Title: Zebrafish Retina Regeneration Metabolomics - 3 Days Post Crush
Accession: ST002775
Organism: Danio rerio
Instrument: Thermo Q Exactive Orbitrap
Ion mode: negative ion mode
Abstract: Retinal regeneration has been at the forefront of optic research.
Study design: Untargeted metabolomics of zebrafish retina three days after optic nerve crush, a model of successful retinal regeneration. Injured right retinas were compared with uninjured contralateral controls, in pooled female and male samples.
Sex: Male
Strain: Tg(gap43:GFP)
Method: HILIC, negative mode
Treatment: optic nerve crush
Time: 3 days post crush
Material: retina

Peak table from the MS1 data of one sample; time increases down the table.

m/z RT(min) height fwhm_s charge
146.866 4.13 2.1e5 14 -
354.986 4.13 2.1e5 12 -
355.985 4.13 2.0e5 7 -
462.991 4.13 1.9e5 6 1
250.977 4.13 1.8e5 12 -
409.987 4.13 1.4e5 6 -
299.986 4.13 1.4e5 9 -
246.983 4.13 1.4e5 15 -
331.480 4.13 1.1e5 24 -
407.990 4.13 1.1e5 9 -
94.989 4.15 2.1e6 12 -
72.942 4.15 1.8e6 5 -
142.972 4.15 1.2e6 12 -
195.976 4.15 1.0e6 13 -
80.974 4.15 3.9e5 13 -
263.141 4.15 3.7e5 6 -
106.922 4.15 1.8e5 12 -
82.971 4.15 1.5e5 17 -
199.970 4.15 1.3e5 12 -
127.943 4.15 1.0e5 9 -
96.986 4.16 8.4e5 12 -
169.063 4.16 1.4e5 15 -
74.939 4.18 1.6e6 3 -
182.002 4.18 4.3e5 4 -
162.838 4.18 4.1e5 16 -
160.841 4.18 3.8e5 19 -
173.045 4.18 3.7e5 5 -
170.833 4.18 3.3e5 16 -
243.045 4.18 2.8e5 5 -
234.081 4.18 2.4e5 6 -
172.830 4.18 1.7e5 21 -
293.151 4.18 1.6e5 5 -
405.179 4.18 1.6e5 9 -
348.998 4.18 1.3e5 13 -
164.835 4.18 9.9e4 12 -
129.994 4.20 3.9e5 4 -
169.017 4.20 2.8e5 6 -
131.991 4.20 2.3e5 4 -
188.056 4.20 2.2e5 8 -
91.966 4.20 1.1e5 13 -
